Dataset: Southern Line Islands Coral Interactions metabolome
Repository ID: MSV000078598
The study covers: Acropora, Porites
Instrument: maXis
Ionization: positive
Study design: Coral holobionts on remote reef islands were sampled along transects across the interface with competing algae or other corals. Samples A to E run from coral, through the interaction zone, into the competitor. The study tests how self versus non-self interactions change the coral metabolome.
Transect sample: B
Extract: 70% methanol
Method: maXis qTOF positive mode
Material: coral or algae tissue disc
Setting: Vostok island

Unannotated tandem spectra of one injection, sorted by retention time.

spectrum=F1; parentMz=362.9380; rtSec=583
{45.9847, 32}
{123.0400, 33}
{153.0964, 28}
{158.9612, 38}
{175.1474, 56}
{207.1095, 31}
{218.1399, 34}
{226.9592, 50}
{230.9997, 33}
{235.0863, 45}
{264.0419, 29}
{287.2067, 29}
{303.1955, 30}
{305.2090, 28}
{317.1989, 35}
{319.2368, 32}
{361.2310, 100}
{361.2709, 85}
//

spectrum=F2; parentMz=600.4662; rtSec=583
{133.0643, 9}
{161.0600, 8}
{163.0776, 8}
{179.0704, 7}
{189.0493, 6}
{197.0834, 10}
{207.0667, 12}
{208.0759, 6}
{225.0751, 100}
{226.0790, 10}
{281.1340, 17}
{299.1507, 7}
{433.2509, 13}
{493.2760, 19}
{545.3804, 20}
{559.3783, 7}
{598.4565, 10}
{600.4586, 12}
//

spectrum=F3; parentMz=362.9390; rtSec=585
{103.9727, 22}
{155.1052, 28}
{158.9641, 65}
{195.0929, 24}
{209.0821, 27}
{237.1048, 23}
{243.1187, 27}
{277.1437, 21}
{284.2853, 22}
{293.1667, 23}
{303.1450, 24}
{305.1952, 22}
{348.3238, 21}
{360.2440, 23}
{360.9394, 24}
{361.1869, 32}
{361.2323, 88}
{361.2699, 100}
//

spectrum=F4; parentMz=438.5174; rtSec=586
{109.1011, 45}
{120.9847, 43}
{121.0986, 100}
{163.0779, 46}
{207.1358, 40}
{233.1074, 41}
{233.9103, 45}
{237.1052, 48}
{242.2829, 44}
{253.1387, 48}
{275.1597, 45}
{317.3343, 52}
{363.1706, 48}
{372.1695, 42}
{384.2418, 42}
{428.1378, 41}
{435.2464, 45}
{436.2926, 43}
//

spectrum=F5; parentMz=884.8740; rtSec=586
{158.9618, 6}
{173.0992, 5}
{183.1014, 5}
{226.9459, 11}
{354.3793, 7}
{454.5355, 6}
{466.4257, 6}
{466.5339, 100}
{467.5392, 29}
{468.5463, 7}
{495.3378, 6}
{537.6167, 6}
{592.8066, 6}
{602.4844, 7}
{605.3965, 11}
{709.4392, 5}
{882.5475, 6}
{882.6064, 9}
//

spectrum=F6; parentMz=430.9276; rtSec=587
{122.1083, 44}
{133.1000, 35}
{158.9639, 100}
{161.0940, 35}
{163.0755, 38}
{163.1162, 32}
{247.1674, 32}
{277.1378, 39}
{303.1133, 32}
{308.0818, 41}
{317.1715, 32}
{359.0295, 39}
{365.2220, 35}
{371.2366, 37}
{373.1765, 33}
{374.2308, 41}
{375.2076, 34}
{429.1787, 55}
//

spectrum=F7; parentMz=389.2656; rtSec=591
{123.0835, 50}
{132.9894, 50}
{149.0211, 62}
{150.0947, 100}
{161.0950, 70}
{184.8896, 57}
{233.1161, 51}
{275.1724, 49}
{284.1556, 50}
{292.1593, 54}
{303.2199, 55}
{307.2570, 54}
{313.1884, 52}
{321.1602, 51}
{330.1862, 71}
{345.2104, 51}
{348.7436, 50}
{387.2366, 67}
//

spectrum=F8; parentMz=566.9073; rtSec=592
{123.1262, 14}
{137.0924, 16}
{158.9645, 32}
{226.9515, 100}
{227.9515, 21}
{282.3159, 18}
{465.5269, 17}
{467.4484, 17}
{520.5821, 52}
{521.5827, 33}
{563.3745, 17}
{564.3712, 24}
{564.4128, 15}
{564.5529, 17}
{564.6380, 22}
{564.8287, 15}
{565.3190, 18}
{565.3677, 19}
//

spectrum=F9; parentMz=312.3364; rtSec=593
{103.0592, 29}
{107.9697, 62}
{112.1223, 83}
{121.0948, 75}
{123.1106, 100}
{135.1139, 60}
{142.1104, 71}
{153.1307, 92}
{173.0123, 62}
{173.0856, 60}
{184.0797, 44}
{185.1236, 73}
{187.1030, 71}
{201.1407, 79}
{210.1220, 46}
{226.9547, 65}
{304.8888, 37}
{310.2468, 77}
//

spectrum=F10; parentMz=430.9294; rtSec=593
{117.0672, 28}
{133.0834, 27}
{149.0209, 46}
{150.1065, 23}
{158.9619, 100}
{220.1462, 30}
{223.0884, 23}
{226.9477, 57}
{281.7079, 24}
{283.1764, 24}
{365.1977, 22}
{371.1630, 23}
{373.2057, 42}
{390.2565, 24}
{428.4783, 24}
{429.2299, 35}
{429.2634, 24}
{429.3151, 24}
//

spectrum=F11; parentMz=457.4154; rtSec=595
{128.1411, 78}
{155.0706, 69}
{172.1237, 91}
{179.1716, 75}
{191.0141, 73}
{215.1551, 78}
{226.9493, 76}
{233.0738, 87}
{249.1454, 73}
{273.2019, 76}
{281.1444, 87}
{288.0409, 100}
{291.1026, 84}
{339.2644, 75}
{389.2438, 84}
{393.0897, 84}
{416.2981, 80}
{417.3343, 69}
//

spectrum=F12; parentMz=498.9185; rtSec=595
{158.9657, 37}
{165.0539, 13}
{181.0510, 33}
{226.9504, 100}
{227.9599, 19}
{293.1102, 11}
{355.0807, 12}
{365.1841, 12}
{381.1896, 11}
{397.2845, 11}
{455.3171, 16}
{461.4234, 13}
{495.5690, 15}
{496.3331, 39}
{496.8177, 14}
{497.2834, 12}
{497.3117, 11}
{497.3992, 20}
//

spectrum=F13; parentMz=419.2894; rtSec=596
{149.0224, 57}
{165.0820, 56}
{175.0242, 51}
{215.1000, 51}
{226.9557, 58}
{287.1537, 68}
{291.1575, 52}
{295.1514, 51}
{303.2347, 54}
{331.2985, 54}
{333.2685, 72}
{357.2518, 51}
{359.2185, 100}
{363.1483, 54}
{371.2452, 63}
{399.2864, 49}
{417.2756, 53}
{417.3676, 88}
//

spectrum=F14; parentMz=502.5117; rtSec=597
{109.0999, 50}
{113.0665, 53}
{123.1284, 57}
{140.0679, 50}
{158.9635, 100}
{287.0685, 56}
{307.1558, 52}
{319.1800, 50}
{366.1268, 51}
{393.1720, 52}
{403.2721, 63}
{432.3520, 76}
{445.3396, 59}
{468.3007, 58}
{499.4158, 65}
{500.4351, 70}
{500.5089, 78}
{500.5821, 50}
//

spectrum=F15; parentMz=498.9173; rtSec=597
{113.0940, 19}
{123.1145, 26}
{158.9638, 100}
{159.9652, 17}
{181.0446, 24}
{226.9512, 53}
{235.1269, 17}
{239.2980, 17}
{254.2826, 26}
{285.1529, 19}
{287.2101, 22}
{384.2254, 18}
{481.1802, 19}
{496.3356, 18}
{496.5645, 26}
{496.8307, 17}
{497.2885, 17}
{497.3481, 22}
//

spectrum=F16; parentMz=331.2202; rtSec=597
{98.0324, 79}
{103.0331, 62}
{105.0714, 83}
{111.0460, 69}
{127.0775, 92}
{162.1436, 60}
{171.1223, 79}
{206.1197, 77}
{229.1792, 52}
{260.1559, 77}
{261.0652, 46}
{272.1235, 58}
{273.9916, 100}
{275.2648, 54}
{276.9382, 71}
{287.2168, 62}
{289.1427, 38}
{314.1965, 96}
//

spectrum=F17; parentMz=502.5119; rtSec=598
{117.0975, 19}
{151.0763, 22}
{179.1447, 20}
{190.1099, 20}
{245.1182, 22}
{271.1263, 24}
{302.0737, 23}
{316.7347, 22}
{348.2939, 21}
{361.8701, 21}
{365.1715, 19}
{410.6962, 19}
{433.3002, 19}
{441.4670, 20}
{445.2639, 23}
{467.3149, 33}
{499.3563, 24}
{500.5158, 100}
//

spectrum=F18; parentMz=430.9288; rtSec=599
{123.0416, 22}
{158.9622, 100}
{164.9204, 19}
{192.0992, 19}
{215.0118, 19}
{226.9531, 29}
{231.1329, 37}
{249.1985, 25}
{273.1522, 20}
{275.1262, 20}
{282.2865, 23}
{319.2370, 22}
{373.2332, 20}
{385.2679, 27}
{419.2307, 21}
{429.2593, 26}
{429.2910, 46}
{429.3324, 34}
//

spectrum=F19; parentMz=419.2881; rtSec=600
{107.0844, 100}
{123.0401, 52}
{187.0052, 56}
{194.1543, 54}
{203.0282, 48}
{219.0935, 53}
{249.1859, 53}
{293.1330, 70}
{317.1599, 57}
{359.2193, 48}
{362.1580, 51}
{395.3615, 49}
{397.2436, 51}
{417.2359, 75}
{417.2453, 65}
{417.2964, 83}
{417.3268, 88}
{417.3718, 57}
//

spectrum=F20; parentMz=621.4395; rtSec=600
{95.1279, 32}
{107.0927, 43}
{205.1607, 33}
{215.1431, 38}
{226.9522, 64}
{235.0528, 52}
{253.0680, 48}
{268.8535, 37}
{324.1920, 33}
{336.9274, 32}
{342.2105, 39}
{360.1948, 35}
{470.3576, 32}
{487.4043, 32}
{604.4880, 34}
{618.3663, 34}
{618.4611, 33}
{619.4202, 100}
//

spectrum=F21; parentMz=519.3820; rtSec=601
{125.1109, 36}
{150.1337, 34}
{177.1738, 35}
{191.1021, 34}
{209.1226, 38}
{239.0921, 34}
{399.3333, 39}
{407.2409, 100}
{453.2460, 47}
{478.2426, 38}
{480.5116, 36}
{516.3417, 49}
{516.4499, 51}
{517.3607, 36}
{517.3741, 49}
{517.4186, 40}
{517.4574, 59}
{517.5342, 41}
//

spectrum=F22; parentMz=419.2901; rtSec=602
{133.0998, 64}
{186.1219, 62}
{189.0167, 65}
{199.0634, 70}
{201.1271, 64}
{204.1103, 61}
{239.0890, 77}
{293.1368, 86}
{307.1143, 74}
{309.1757, 74}
{333.1879, 64}
{401.3065, 64}
{408.2118, 64}
{417.1879, 62}
{417.2236, 84}
{417.2649, 92}
{417.2957, 81}
{417.3699, 100}
//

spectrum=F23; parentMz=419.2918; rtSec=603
{125.0730, 52}
{149.0188, 59}
{153.0523, 55}
{164.0858, 60}
{221.1371, 60}
{237.1081, 55}
{251.1210, 59}
{269.0267, 49}
{281.0876, 52}
{289.1735, 62}
{291.2214, 53}
{293.1777, 53}
{321.1961, 49}
{322.2600, 51}
{401.1906, 62}
{402.2281, 52}
{417.2543, 100}
{417.3708, 89}
//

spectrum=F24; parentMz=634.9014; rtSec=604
{131.0752, 22}
{158.9609, 28}
{181.0786, 19}
{191.0248, 17}
{201.8585, 19}
{226.9496, 100}
{228.1439, 22}
{291.1191, 22}
{344.2236, 21}
{362.9288, 91}
{430.9131, 53}
{545.4058, 18}
{602.5248, 26}
{631.4634, 18}
{631.4990, 25}
{632.5407, 21}
{633.3076, 19}
{633.3828, 19}
//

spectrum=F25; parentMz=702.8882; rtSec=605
{158.9606, 22}
{226.9506, 100}
{234.8944, 14}
{247.1701, 12}
{261.1492, 12}
{293.0959, 13}
{309.2072, 13}
{358.8479, 13}
{362.9261, 40}
{408.2761, 15}
{473.3629, 17}
{550.4101, 13}
{615.3960, 13}
{645.3569, 13}
{699.5564, 20}
{699.6486, 15}
{700.4707, 19}
{700.5465, 22}
//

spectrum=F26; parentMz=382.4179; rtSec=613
{76.9957, 58}
{100.0789, 72}
{102.0899, 63}
{121.0613, 65}
{128.1074, 65}
{130.1232, 69}
{158.1542, 61}
{167.0593, 78}
{194.1213, 71}
{224.2440, 65}
{227.1473, 65}
{284.2818, 60}
{298.3189, 64}
{310.3077, 100}
{328.3159, 64}
{329.3084, 60}
{335.1674, 63}
{380.3851, 74}
//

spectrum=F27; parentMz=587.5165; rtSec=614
{149.1283, 31}
{191.0636, 34}
{197.1948, 31}
{223.0949, 36}
{226.9456, 59}
{313.1959, 32}
{375.3188, 38}
{494.5936, 32}
{499.4836, 94}
{529.4608, 80}
{569.4839, 42}
{584.4001, 45}
{584.4968, 72}
{584.8901, 32}
{585.3561, 36}
{585.4075, 49}
{585.4821, 78}
{585.4883, 100}
//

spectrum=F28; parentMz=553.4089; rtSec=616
{123.0792, 5}
{158.9687, 7}
{226.9531, 6}
{255.2869, 6}
{263.1949, 7}
{282.3152, 10}
{313.1803, 100}
{314.1845, 24}
{315.1792, 6}
{489.3183, 5}
{495.5650, 5}
{550.3531, 6}
{550.5811, 6}
{550.6270, 26}
{551.3536, 13}
{551.3588, 14}
{551.4504, 5}
{551.6271, 8}
//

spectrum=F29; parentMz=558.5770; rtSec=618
{113.0668, 54}
{149.1358, 52}
{165.0904, 70}
{183.0235, 53}
{216.9277, 100}
{217.1921, 57}
{226.9463, 58}
{256.2868, 60}
{403.3172, 59}
{428.4554, 49}
{459.3668, 52}
{473.3723, 54}
{486.4394, 52}
{499.4349, 57}
{500.4701, 49}
{555.3699, 55}
{555.4639, 59}
{556.4830, 69}
//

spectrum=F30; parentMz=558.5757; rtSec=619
{203.1196, 33}
{216.9211, 35}
{218.9225, 44}
{226.9525, 58}
{279.1595, 30}
{291.2425, 40}
{331.2189, 30}
{371.1610, 27}
{391.3405, 27}
{429.2924, 30}
{499.4446, 33}
{524.3405, 27}
{538.6796, 35}
{555.4111, 33}
{555.4668, 61}
{556.3861, 36}
{556.4751, 100}
{556.9822, 33}
//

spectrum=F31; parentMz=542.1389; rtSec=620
{153.0502, 24}
{255.1539, 17}
{269.3017, 18}
{271.0552, 16}
{320.9830, 18}
{322.9043, 15}
{329.9812, 16}
{353.1953, 15}
{355.1784, 16}
{361.0389, 17}
{371.1861, 18}
{443.3273, 18}
{457.4305, 27}
{474.4008, 16}
{493.5600, 18}
{499.4624, 18}
{538.5884, 50}
{539.5875, 100}
//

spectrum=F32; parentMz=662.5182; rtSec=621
{123.0917, 61}
{169.1603, 60}
{181.0794, 58}
{185.1272, 68}
{226.9537, 99}
{242.9304, 61}
{305.0920, 56}
{363.2245, 62}
{372.2471, 79}
{388.8444, 57}
{445.2363, 66}
{449.3658, 57}
{528.2721, 60}
{547.3481, 92}
{558.8771, 76}
{659.5214, 71}
{659.5615, 100}
{660.5270, 76}
//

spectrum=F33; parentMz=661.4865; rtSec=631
{158.9630, 42}
{216.9252, 41}
{225.0764, 66}
{226.9484, 67}
{278.2885, 43}
{373.1724, 49}
{375.2438, 69}
{501.4029, 59}
{549.3315, 79}
{579.4738, 48}
{591.3926, 51}
{593.4417, 54}
{644.5640, 43}
{658.4963, 42}
{658.5811, 59}
{658.6244, 45}
{659.5079, 100}
{659.5508, 58}
//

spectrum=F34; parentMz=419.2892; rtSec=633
{69.0772, 44}
{137.0575, 38}
{149.1306, 39}
{178.1314, 42}
{189.0632, 43}
{221.0512, 44}
{249.1735, 38}
{265.0995, 38}
{289.1362, 38}
{293.1309, 100}
{306.3125, 38}
{334.1185, 38}
{359.2081, 38}
{359.2479, 38}
{363.1816, 38}
{385.9873, 38}
{417.1983, 56}
{417.2468, 82}
//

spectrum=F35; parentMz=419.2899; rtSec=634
{127.0350, 27}
{137.1368, 30}
{167.0695, 29}
{243.1283, 28}
{251.0843, 27}
{282.9761, 25}
{305.2163, 26}
{347.1105, 32}
{352.2204, 28}
{361.2499, 30}
{363.2045, 27}
{369.8728, 32}
{385.2331, 29}
{390.3716, 28}
{401.3102, 27}
{402.4017, 30}
{417.2618, 100}
{417.2939, 51}
//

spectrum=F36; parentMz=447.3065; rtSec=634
{90.9774, 65}
{135.1189, 38}
{158.9602, 40}
{179.0677, 41}
{181.0869, 41}
{191.0664, 40}
{241.0441, 40}
{243.0662, 45}
{263.1746, 42}
{303.0989, 38}
{311.1562, 38}
{350.2770, 40}
{385.2214, 41}
{388.2823, 38}
{445.2484, 97}
{445.2711, 83}
{445.3184, 86}
{445.3564, 100}
//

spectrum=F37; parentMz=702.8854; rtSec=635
{158.9620, 13}
{226.9513, 100}
{227.9535, 12}
{310.1244, 10}
{362.9253, 21}
{373.1985, 11}
{401.2641, 10}
{430.9279, 13}
{489.4231, 12}
{494.5571, 11}
{494.5679, 13}
{567.2831, 9}
{641.5240, 15}
{699.5536, 16}
{700.4988, 11}
{700.5432, 11}
{700.5598, 18}
{700.6118, 10}
//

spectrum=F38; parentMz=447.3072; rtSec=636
{123.1151, 22}
{158.9618, 23}
{164.0754, 27}
{191.0001, 25}
{225.7602, 23}
{259.0278, 21}
{293.1501, 21}
{307.1383, 24}
{319.1581, 23}
{319.2255, 22}
{321.2457, 22}
{376.2487, 22}
{387.2862, 29}
{389.2684, 22}
{445.2277, 53}
{445.2786, 70}
{445.3313, 75}
{445.3614, 100}
//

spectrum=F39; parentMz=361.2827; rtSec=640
{66.0121, 72}
{90.9825, 83}
{107.9742, 70}
{135.1259, 85}
{158.8961, 58}
{158.9626, 97}
{165.0946, 68}
{174.0590, 62}
{178.9933, 60}
{180.9913, 100}
{195.0960, 58}
{211.0903, 72}
{221.1136, 70}
{226.9495, 60}
{237.1083, 77}
{273.1462, 70}
{283.0199, 62}
{359.2017, 63}
//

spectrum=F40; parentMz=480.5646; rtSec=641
{109.1062, 56}
{123.0401, 83}
{125.0195, 56}
{137.0552, 82}
{166.1702, 77}
{192.1186, 59}
{226.2548, 100}
{228.2289, 100}
{254.2849, 99}
{256.2711, 59}
{257.2813, 60}
{307.1818, 72}
{417.2893, 63}
{436.4877, 87}
{449.2348, 59}
{464.5166, 69}
{478.2818, 85}
{478.5181, 64}
//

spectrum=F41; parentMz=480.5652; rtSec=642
{116.9683, 45}
{193.0879, 46}
{199.0940, 40}
{226.2538, 100}
{228.2295, 75}
{228.2531, 49}
{232.1112, 41}
{235.1367, 46}
{250.1261, 48}
{255.2883, 43}
{309.1273, 43}
{320.1656, 47}
{341.1507, 41}
{463.1977, 39}
{464.5131, 57}
{478.2782, 53}
{478.3115, 58}
{478.3494, 41}
//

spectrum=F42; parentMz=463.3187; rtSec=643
{123.0307, 51}
{153.0643, 41}
{165.0496, 43}
{195.0970, 40}
{235.1473, 41}
{260.1398, 52}
{291.1496, 71}
{291.1938, 40}
{357.2730, 42}
{369.2791, 52}
{375.2891, 43}
{400.2639, 46}
{444.3067, 41}
{461.2160, 55}
{461.2629, 49}
{461.2860, 100}
{461.3631, 95}
{461.4155, 42}
//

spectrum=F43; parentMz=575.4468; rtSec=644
{123.0416, 33}
{271.1840, 49}
{361.2778, 34}
{405.2938, 39}
{461.4196, 33}
{463.2985, 100}
{475.3426, 33}
{511.2384, 34}
{519.2666, 34}
{531.3229, 33}
{532.3052, 34}
{536.5649, 54}
{569.1431, 37}
{572.5042, 39}
{573.3148, 70}
{573.3288, 33}
{573.4373, 55}
{573.4826, 86}
//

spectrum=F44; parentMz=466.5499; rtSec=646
{121.0968, 27}
{172.1218, 35}
{195.0994, 30}
{209.0746, 30}
{231.0888, 41}
{236.1294, 30}
{242.2859, 46}
{243.2907, 29}
{251.1611, 28}
{258.0781, 35}
{324.3765, 28}
{333.1349, 31}
{335.2998, 28}
{405.7121, 36}
{410.0614, 30}
{419.2656, 30}
{463.3116, 39}
{464.3091, 100}
//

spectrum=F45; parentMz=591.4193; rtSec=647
{139.0820, 47}
{191.1855, 39}
{226.9518, 59}
{249.1276, 39}
{265.1786, 49}
{282.3249, 40}
{284.3282, 46}
{321.1369, 40}
{348.2365, 40}
{477.3341, 40}
{488.4137, 40}
{529.4158, 61}
{588.4227, 100}
{588.4686, 40}
{588.5108, 46}
{588.5461, 57}
{589.3958, 84}
{589.4470, 99}
//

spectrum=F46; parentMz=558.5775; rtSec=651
{109.1014, 70}
{121.8391, 71}
{123.0394, 67}
{197.1096, 70}
{231.0923, 76}
{263.1551, 68}
{287.3106, 73}
{303.2286, 75}
{319.2209, 76}
{333.2692, 68}
{335.2269, 71}
{389.3079, 84}
{455.1985, 70}
{455.4236, 84}
{507.3619, 70}
{555.4014, 100}
{555.8597, 71}
{556.3546, 97}
//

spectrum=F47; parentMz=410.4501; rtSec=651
{123.1144, 74}
{128.1425, 92}
{137.1312, 82}
{141.1457, 82}
{158.1551, 82}
{179.1012, 82}
{183.0596, 82}
{186.1831, 82}
{190.9688, 100}
{196.1105, 71}
{239.0812, 80}
{252.1371, 78}
{279.1703, 82}
{295.2924, 74}
{308.2329, 71}
{337.2378, 78}
{353.3545, 80}
{408.4135, 71}
//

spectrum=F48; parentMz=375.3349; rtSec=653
{86.9969, 37}
{111.0772, 42}
{123.0464, 47}
{123.0779, 79}
{147.0930, 37}
{163.1077, 31}
{163.1509, 34}
{223.0911, 37}
{233.1185, 36}
{243.0374, 34}
{247.1316, 36}
{260.0911, 31}
{287.1555, 33}
{319.1792, 47}
{322.1445, 39}
{343.2155, 44}
{350.2869, 31}
{373.2208, 100}
//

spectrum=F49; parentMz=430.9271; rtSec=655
{153.0492, 24}
{158.9623, 100}
{176.1070, 24}
{191.1069, 23}
{213.1009, 34}
{226.9509, 59}
{234.2442, 25}
{251.1149, 24}
{286.3061, 27}
{303.1774, 25}
{303.1998, 23}
{304.2994, 33}
{329.1780, 25}
{347.1944, 23}
{371.2148, 31}
{373.2072, 26}
{415.4076, 24}
{429.2548, 52}
//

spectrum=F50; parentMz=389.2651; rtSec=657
{107.0824, 80}
{123.0401, 67}
{125.0908, 72}
{135.0448, 62}
{136.0713, 67}
{181.0815, 75}
{193.0799, 100}
{237.1141, 61}
{262.1536, 61}
{275.0438, 66}
{275.1593, 66}
{279.1587, 61}
{307.1874, 62}
{316.1614, 70}
{333.1659, 69}
{371.2366, 62}
{375.1931, 77}
{387.2301, 93}
//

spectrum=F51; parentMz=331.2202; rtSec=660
{109.0978, 65}
{114.1081, 75}
{138.0870, 77}
{139.1086, 69}
{164.0933, 83}
{195.1012, 56}
{196.0030, 62}
{212.1062, 100}
{230.1053, 81}
{240.2622, 71}
{262.1341, 79}
{263.1351, 79}
{267.7972, 96}
{286.1823, 85}
{288.2027, 83}
{298.7724, 60}
{306.1417, 62}
{329.2036, 71}
//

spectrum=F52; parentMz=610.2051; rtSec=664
{147.0661, 11}
{149.0446, 14}
{167.0529, 11}
{221.0854, 36}
{239.0940, 31}
{267.0004, 13}
{281.0520, 19}
{282.0506, 13}
{285.0130, 13}
{286.3073, 9}
{299.0608, 25}
{355.0690, 100}
{356.0672, 25}
{357.0682, 35}
{400.9814, 15}
{415.0365, 11}
{421.0110, 9}
{591.6244, 10}
//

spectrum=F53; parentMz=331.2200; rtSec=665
{111.0419, 49}
{123.0820, 76}
{165.0815, 82}
{177.0942, 94}
{191.0689, 72}
{200.0332, 82}
{205.1209, 65}
{212.0134, 59}
{229.1040, 67}
{240.2699, 80}
{252.7742, 61}
{273.1523, 51}
{275.1633, 100}
{289.1564, 57}
{312.1116, 49}
{328.7340, 53}
{329.1960, 57}
{329.2394, 59}
//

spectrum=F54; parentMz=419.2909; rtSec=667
{109.1018, 48}
{144.0937, 47}
{197.1071, 42}
{219.0637, 41}
{227.2517, 44}
{237.1121, 42}
{245.1055, 41}
{301.1712, 42}
{301.2714, 51}
{303.7431, 45}
{327.1728, 41}
{332.2396, 58}
{333.1689, 43}
{353.1914, 47}
{358.1838, 48}
{417.2282, 41}
{417.2905, 100}
{417.3452, 81}
//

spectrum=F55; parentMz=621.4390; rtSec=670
{108.9522, 37}
{158.9619, 63}
{163.0748, 36}
{193.0822, 61}
{194.7840, 36}
{216.9184, 100}
{317.3438, 42}
{352.9108, 46}
{364.2968, 35}
{377.2770, 36}
{391.2046, 57}
{438.2855, 47}
{455.0475, 37}
{504.3870, 39}
{520.5692, 53}
{558.4600, 35}
{619.3666, 47}
{619.4034, 87}
//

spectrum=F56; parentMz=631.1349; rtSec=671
{193.0814, 14}
{226.9521, 100}
{258.1474, 11}
{293.1778, 11}
{343.1210, 11}
{362.9245, 56}
{388.2000, 11}
{430.9135, 43}
{443.3348, 12}
{468.1378, 11}
{518.5491, 13}
{521.2126, 16}
{523.2313, 18}
{524.2232, 13}
{629.3324, 11}
{629.4178, 11}
{629.4521, 21}
{629.5438, 67}
//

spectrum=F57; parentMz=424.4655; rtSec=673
{123.0359, 35}
{145.0730, 34}
{172.1677, 100}
{181.0781, 35}
{185.1270, 33}
{200.2038, 36}
{203.1821, 37}
{228.2312, 40}
{229.2461, 32}
{249.1457, 36}
{251.1257, 34}
{270.2887, 37}
{283.1808, 32}
{285.2242, 34}
{298.0820, 32}
{308.3228, 32}
{365.2105, 34}
{371.1989, 37}
//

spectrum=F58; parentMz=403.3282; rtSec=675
{122.1028, 63}
{153.0552, 57}
{193.0861, 51}
{251.1229, 51}
{260.0255, 55}
{270.1583, 65}
{299.1831, 51}
{305.1651, 51}
{315.1676, 52}
{317.1754, 51}
{317.2032, 100}
{331.2154, 60}
{345.2429, 74}
{346.2443, 55}
{361.2748, 66}
{383.2133, 50}
{401.2724, 59}
{401.3186, 51}
//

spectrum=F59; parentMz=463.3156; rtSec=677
{124.0493, 61}
{151.1527, 56}
{153.0206, 59}
{158.9586, 60}
{191.0613, 52}
{224.0924, 57}
{305.2622, 64}
{322.2036, 77}
{329.1672, 54}
{347.2299, 66}
{353.1070, 56}
{385.2339, 54}
{403.3055, 56}
{444.3629, 100}
{461.2069, 66}
{461.2471, 85}
{461.2926, 90}
{461.3513, 62}
//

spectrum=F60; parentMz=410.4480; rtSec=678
{95.0834, 28}
{124.1222, 29}
{132.9874, 28}
{158.1525, 100}
{179.0758, 34}
{186.1827, 54}
{193.0828, 41}
{207.2073, 26}
{215.1435, 31}
{237.1358, 31}
{238.1207, 25}
{269.1281, 25}
{269.2130, 25}
{306.2501, 29}
{338.3706, 29}
{349.1605, 27}
{408.2884, 26}
{408.4234, 27}
//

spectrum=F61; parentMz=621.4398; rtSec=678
{109.0976, 47}
{148.9801, 39}
{158.9638, 86}
{187.0954, 30}
{192.1078, 30}
{207.1013, 32}
{216.9259, 43}
{226.9539, 100}
{277.1010, 35}
{336.0680, 30}
{342.7267, 34}
{451.2527, 35}
{520.5695, 37}
{521.5974, 43}
{606.6685, 30}
{619.3921, 71}
{619.4130, 48}
{619.4274, 98}
//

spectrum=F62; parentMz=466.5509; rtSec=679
{79.8954, 46}
{149.1331, 43}
{151.0766, 53}
{163.0753, 43}
{165.0462, 42}
{165.1278, 42}
{181.0824, 52}
{204.0223, 44}
{217.1303, 45}
{235.1294, 42}
{235.1722, 45}
{291.1774, 55}
{335.2183, 43}
{377.2009, 53}
{404.3006, 50}
{463.2945, 100}
{464.3054, 65}
{464.3397, 60}
//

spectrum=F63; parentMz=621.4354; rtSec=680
{148.0002, 32}
{200.9550, 35}
{221.1178, 29}
{226.9480, 100}
{251.1055, 32}
{282.0763, 32}
{311.1738, 34}
{317.2030, 35}
{353.0877, 29}
{354.1693, 28}
{365.2939, 28}
{457.3742, 29}
{488.8033, 30}
{518.5945, 29}
{530.4506, 30}
{608.4394, 29}
{618.5467, 40}
{619.4947, 35}
//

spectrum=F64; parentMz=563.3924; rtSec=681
{158.9632, 48}
{168.8099, 14}
{177.0884, 11}
{197.0831, 11}
{226.9520, 100}
{277.1728, 11}
{282.3143, 43}
{301.1639, 11}
{305.1353, 11}
{371.1856, 12}
{441.8215, 11}
{463.2610, 11}
{507.3635, 11}
{510.5630, 12}
{560.5003, 14}
{561.3321, 14}
{561.3809, 16}
{561.4484, 17}
//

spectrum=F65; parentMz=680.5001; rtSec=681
{154.0555, 28}
{186.1267, 23}
{215.1367, 24}
{223.1327, 24}
{253.0725, 40}
{309.1851, 25}
{495.2539, 50}
{505.4510, 28}
{543.5051, 32}
{551.3269, 51}
{552.3268, 25}
{607.3885, 100}
{608.3945, 48}
{627.6446, 24}
{659.4617, 26}
{662.5781, 24}
{664.4557, 52}
{677.7622, 33}
//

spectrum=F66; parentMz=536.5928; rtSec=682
{137.0575, 43}
{166.0882, 43}
{179.1902, 44}
{203.0312, 43}
{251.0842, 47}
{254.2745, 83}
{256.2627, 58}
{282.3098, 100}
{283.3243, 62}
{284.2933, 92}
{405.3094, 45}
{492.5378, 77}
{495.2657, 87}
{533.4891, 53}
{534.3145, 89}
{534.4482, 48}
{534.5526, 68}
{534.5969, 67}
//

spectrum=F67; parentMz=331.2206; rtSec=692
{113.1171, 80}
{150.0845, 91}
{151.9826, 50}
{161.0579, 80}
{165.0556, 86}
{173.0462, 45}
{197.8851, 68}
{201.1293, 77}
{207.0891, 100}
{245.1520, 61}
{270.2417, 70}
{275.0827, 77}
{327.8353, 57}
{328.2066, 95}
{329.1959, 70}
//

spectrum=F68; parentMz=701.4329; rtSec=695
{158.9685, 13}
{205.0695, 10}
{223.0947, 9}
{226.9511, 100}
{255.1594, 8}
{294.9414, 16}
{340.1775, 11}
{351.2122, 8}
{362.9255, 24}
{367.6976, 8}
{429.1590, 8}
{430.9119, 8}
{591.3992, 10}
{669.4473, 10}
{687.4777, 8}
{698.5724, 10}
{698.6804, 8}
{699.5901, 10}
//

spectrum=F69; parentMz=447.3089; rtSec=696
{123.0379, 47}
{173.0885, 44}
{197.1164, 43}
{205.0383, 52}
{223.9994, 43}
{226.9522, 89}
{227.1201, 48}
{261.1169, 44}
{279.1953, 48}
{343.1649, 52}
{379.1745, 48}
{379.2094, 46}
{387.2465, 50}
{389.3034, 49}
{429.2994, 86}
{445.2764, 90}
{445.3155, 59}
{445.3578, 100}
//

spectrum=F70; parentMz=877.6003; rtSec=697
{179.9289, 8}
{212.1152, 9}
{213.1149, 9}
{214.2481, 11}
{215.0899, 10}
{215.1255, 100}
{216.1304, 18}
{217.1032, 41}
{218.2114, 8}
{221.1518, 7}
{362.9221, 8}
{382.1452, 7}
{445.2264, 7}
{453.0297, 6}
{512.2905, 7}
{685.4330, 7}
{776.2811, 6}
{877.5878, 8}
//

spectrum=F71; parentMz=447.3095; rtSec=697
{90.9755, 34}
{107.9659, 31}
{158.9626, 57}
{178.9852, 34}
{188.9895, 32}
{207.1031, 34}
{223.1217, 31}
{237.1113, 40}
{270.7107, 33}
{290.1255, 34}
{296.1605, 32}
{297.1478, 32}
{336.1482, 33}
{347.0327, 36}
{371.2062, 52}
{385.1942, 33}
{445.2766, 100}
{445.3654, 58}
//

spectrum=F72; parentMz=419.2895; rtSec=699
{116.0535, 85}
{158.9699, 43}
{219.1354, 45}
{236.9706, 43}
{237.1261, 44}
{253.1167, 45}
{294.1362, 45}
{305.1265, 75}
{305.1995, 69}
{307.1637, 43}
{317.2105, 50}
{333.2866, 49}
{347.2594, 87}
{359.1662, 60}
{361.2770, 45}
{417.2596, 66}
{417.2897, 100}
{417.3693, 50}
//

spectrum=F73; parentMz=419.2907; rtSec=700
{158.9694, 44}
{172.1213, 42}
{173.0783, 42}
{193.0836, 54}
{194.0965, 58}
{207.0986, 46}
{288.1628, 43}
{319.2590, 42}
{331.2246, 55}
{333.2119, 40}
{359.2519, 40}
{360.2183, 43}
{363.2146, 41}
{401.3110, 73}
{417.2019, 63}
{417.2227, 47}
{417.2537, 100}
{417.2939, 53}
//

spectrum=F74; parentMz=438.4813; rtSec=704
{125.1307, 77}
{153.0504, 72}
{155.1075, 69}
{175.0314, 75}
{179.1393, 86}
{186.1949, 91}
{193.0851, 72}
{205.0750, 71}
{212.1987, 66}
{242.2463, 71}
{263.0886, 68}
{264.2035, 71}
{267.2858, 68}
{284.2882, 72}
{305.0941, 71}
{348.9106, 74}
{406.3432, 80}
{436.4470, 100}
//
